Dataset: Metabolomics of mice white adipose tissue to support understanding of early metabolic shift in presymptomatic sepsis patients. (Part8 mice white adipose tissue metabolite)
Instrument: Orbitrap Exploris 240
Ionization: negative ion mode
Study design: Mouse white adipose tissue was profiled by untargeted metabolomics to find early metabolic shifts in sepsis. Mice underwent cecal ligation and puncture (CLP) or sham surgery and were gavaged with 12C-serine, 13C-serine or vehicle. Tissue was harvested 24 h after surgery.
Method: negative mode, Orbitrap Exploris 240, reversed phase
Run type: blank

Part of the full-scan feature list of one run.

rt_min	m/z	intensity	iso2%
11.27	372.901	3.6e4	-
11.27	306.925	3.4e4	-
11.27	256.868	3.4e4	-
11.27	189.940	3.0e4	-
11.28	673.743	5.4e4	-
11.28	302.874	4.6e4	-
11.28	178.961	3.4e4	-
11.28	340.203	3.2e4	-
11.30	690.750	4.0e4	-
11.30	481.792	2.6e4	-
11.30	305.910	2.5e4	-
11.31	212.921	6.1e4	-
11.31	444.879	4.3e4	-
11.31	159.887	3.8e4	-
11.31	178.904	3.5e4	-
11.31	660.710	2.9e4	-
11.31	159.947	2.9e4	-
11.31	579.810	2.5e4	-
11.32	199.851	3.1e4	-
11.32	208.977	2.9e4	-
11.33	218.952	4.4e4	-
11.34	452.923	3.5e4	-
11.34	174.952	2.8e4	-
11.34	118.993	2.7e4	-
11.34	403.850	2.6e4	-
11.34	556.792	2.6e4	-
11.35	102.934	9.9e4	-
11.35	157.863	3.0e4	-
11.35	230.905	2.9e4	-
11.35	187.947	2.6e4	-
11.35	206.855	2.6e4	-
11.36	597.790	3.9e4	-
11.36	128.871	3.1e4	-
11.36	460.213	2.7e4	-
11.36	324.908	2.7e4	-
11.37	262.858	3.1e4	-
11.37	756.741	3.0e4	-
11.37	369.877	2.8e4	-
11.37	214.880	2.6e4	-
11.38	184.890	4.1e4	-
11.38	327.906	3.8e4	-
11.38	407.879	3.4e4	-
11.38	159.008	3.3e4	-
11.38	678.796	3.2e4	-
11.38	392.894	3.0e4	-
11.38	432.182	2.9e4	-
11.38	488.808	2.8e4	-
11.39	155.897	4.1e4	-
11.39	164.836	4.1e4	-
11.39	860.678	3.6e4	-
11.39	166.920	2.7e4	-
11.40	617.767	4.3e4	-
11.40	221.842	4.0e4	-
11.42	162.933	4.5e4	-
11.42	170.833	3.4e4	-
11.42	494.817	2.5e4	-
11.43	156.895	3.9e4	-
11.43	344.864	3.7e4	-
11.43	166.994	3.5e4	-
11.43	181.907	3.4e4	-
11.43	321.872	3.2e4	-
11.43	134.988	3.0e4	-
11.43	450.842	3.0e4	-
11.43	611.717	2.8e4	-
11.44	285.853	4.9e4	-
11.44	538.801	3.6e4	-
11.44	235.827	3.2e4	-
11.44	561.865	3.1e4	-
11.44	602.766	3.0e4	-
11.44	171.947	2.9e4	-
11.44	130.984	2.8e4	-
11.45	654.806	4.5e4	-
11.45	591.762	4.2e4	-
11.45	305.870	3.7e4	-
11.45	657.717	3.7e4	-
11.45	138.900	3.4e4	-
11.45	539.825	3.3e4	-
11.45	525.772	3.2e4	-
11.45	142.929	3.2e4	-
11.46	622.707	6.0e4	-
11.46	384.873	4.8e4	-
11.46	778.712	3.9e4	-
11.46	517.779	3.8e4	-
11.46	306.925	3.7e4	-
11.46	624.708	3.6e4	-
11.46	748.724	3.4e4	-
11.46	147.939	3.4e4	-
11.46	731.720	2.9e4	-
11.46	305.910	2.8e4	-
11.46	321.889	2.8e4	-
11.47	257.920	4.9e4	-
11.47	206.966	3.1e4	-
11.47	732.750	3.0e4	-
11.47	466.796	2.8e4	-
11.48	224.909	4.7e4	-
11.48	616.767	3.7e4	-
11.48	178.961	3.3e4	-
11.48	177.952	3.1e4	-
11.48	404.954	2.9e4	-
11.49	414.851	4.4e4	-
